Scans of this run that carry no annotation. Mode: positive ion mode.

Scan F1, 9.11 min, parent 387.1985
Product m/z|INTENSITY
387.1999|1000
385.2705|155
385.2048|244
343.7867|199
341.2040|181
325.1593|240
242.0455|229
232.9311|129
208.9043|162
90.9802|125

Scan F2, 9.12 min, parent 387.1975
Product m/z|INTENSITY
387.1953|702
385.2585|1000
385.2243|111
385.1820|147
361.8154|163
360.7798|99
349.0208|190
331.1813|234
328.3043|135
308.1505|198
297.0786|234
284.1453|194
254.2567|79

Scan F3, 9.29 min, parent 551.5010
Product m/z|INTENSITY
551.5045|1000
549.2583|94
463.5058|47
355.3159|108
309.0916|112
282.2783|88
225.2196|65
163.1365|112
96.0863|108

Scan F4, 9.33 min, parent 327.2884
Product m/z|INTENSITY
327.2851|1000
279.9013|92
270.2658|78
267.1517|100
258.8719|218
205.1934|162
137.1347|67
109.0989|146
81.0731|78

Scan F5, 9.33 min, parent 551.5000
Product m/z|INTENSITY
551.4935|1000
497.4926|96
384.3108|110
351.1531|128
327.1994|96
311.2812|119
95.0888|155

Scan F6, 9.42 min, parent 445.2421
Product m/z|INTENSITY
443.3315|388
443.2662|1000
443.1985|657
403.1808|239
400.2316|806
369.8169|552
341.1984|538
190.0988|732
174.0082|747

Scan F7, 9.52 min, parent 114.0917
Product m/z|INTENSITY
114.0899|1000

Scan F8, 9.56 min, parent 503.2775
Product m/z|INTENSITY
503.2797|1000
501.4602|163
501.3535|124
501.1259|114
501.0795|157
500.2873|108
455.8749|163
438.1409|150
437.9538|88
427.3900|98
426.3880|147
413.8325|91
399.2007|121
310.1682|144
253.2124|98
203.0940|111
173.0757|219

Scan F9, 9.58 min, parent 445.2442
Product m/z|INTENSITY
443.3271|661
404.3644|268
360.0254|429
359.0301|465
279.1563|697
176.9126|1000

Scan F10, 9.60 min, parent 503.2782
Product m/z|INTENSITY
503.2765|1000
473.9201|150
447.3926|166
445.0577|134
415.2051|158
369.1188|65
318.3407|223
292.9779|211
236.1124|304
183.2079|259
169.0376|53
159.1016|206

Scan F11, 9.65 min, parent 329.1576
Product m/z|INTENSITY
329.1575|1000
281.9743|88
281.9388|106
270.2789|258
256.8832|129
255.1323|119
253.1390|80
247.0459|109
235.8922|114
165.0611|171

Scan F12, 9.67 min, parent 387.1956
Product m/z|INTENSITY
387.2000|1000
385.2566|634
362.7800|149
353.8576|40
342.1870|114
341.1850|100
311.0740|151
309.1570|126
302.1842|149
277.1265|143
271.1086|80
258.0803|94

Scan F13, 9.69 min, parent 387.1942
Product m/z|INTENSITY
387.1951|1000
385.1889|56
379.8250|52
369.0678|96
341.1832|60
327.0039|70
317.1223|70
268.0038|100
191.0726|161
181.0764|88

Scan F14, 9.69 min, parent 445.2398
Product m/z|INTENSITY
445.2359|1000
443.3447|280
399.2222|159
368.2095|233
364.1102|147
315.2210|95
308.1136|151
299.0602|99
276.8104|172
246.9747|147
197.9224|216
173.1293|216
107.9642|259

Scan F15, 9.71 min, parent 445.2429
Product m/z|INTENSITY
445.2472|1000
443.3299|178
443.2985|159
443.2161|104
428.2393|137
419.0228|185
386.1271|219
353.2348|182
341.1636|148
269.0911|141
181.0851|196
107.9653|182
82.9908|211

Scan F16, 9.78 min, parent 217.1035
Product m/z|INTENSITY
217.1031|1000
174.1318|191
80.4981|225

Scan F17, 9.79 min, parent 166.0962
Product m/z|INTENSITY
166.0956|1000
124.0841|102

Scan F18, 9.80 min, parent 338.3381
Product m/z|INTENSITY
336.1436|1000
298.3049|808
267.1330|481
198.9118|442
198.1730|1000

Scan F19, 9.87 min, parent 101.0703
Product m/z|INTENSITY
101.1210|163
101.0694|1000
100.0571|109

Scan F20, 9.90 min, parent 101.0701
Product m/z|INTENSITY
101.3743|12
101.1145|30
101.1053|30
101.0687|1000

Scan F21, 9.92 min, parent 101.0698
Product m/z|INTENSITY
101.2006|12
101.1063|36
101.0696|1000
100.1163|70

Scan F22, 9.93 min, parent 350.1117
Product m/z|INTENSITY
350.1076|124
348.2059|126
333.1823|104
311.0860|324
309.0849|1000
309.0333|95
280.9908|66
270.0630|159
270.0150|66
269.0685|247
269.0304|119
268.0593|603
268.0284|93
255.0406|137
251.0283|115
245.0356|135
229.0163|108
227.0408|60
210.0053|77
202.1431|42

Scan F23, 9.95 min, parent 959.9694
Product m/z|INTENSITY
959.9622|1000
928.2138|60
918.3940|30
867.3819|37
839.5729|25
741.6510|29
654.5414|17
618.8437|34
618.1362|56
600.8242|33
555.9591|15
550.6277|41
527.0684|41
394.8105|44
390.8019|52
384.9126|52
340.9315|31
314.9331|38
106.1364|14

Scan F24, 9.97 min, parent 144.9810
Product m/z|INTENSITY
144.9798|779
134.8672|127
131.9638|102
128.0168|176
123.9607|136
122.9732|213
121.9647|1000
118.9643|213
114.9548|306
107.0666|76
102.9698|130

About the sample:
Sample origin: Staphylococcus aureus
MS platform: maXis
This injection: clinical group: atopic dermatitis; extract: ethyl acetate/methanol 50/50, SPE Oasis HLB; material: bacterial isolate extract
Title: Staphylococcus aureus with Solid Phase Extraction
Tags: metabolomics, LC-MS
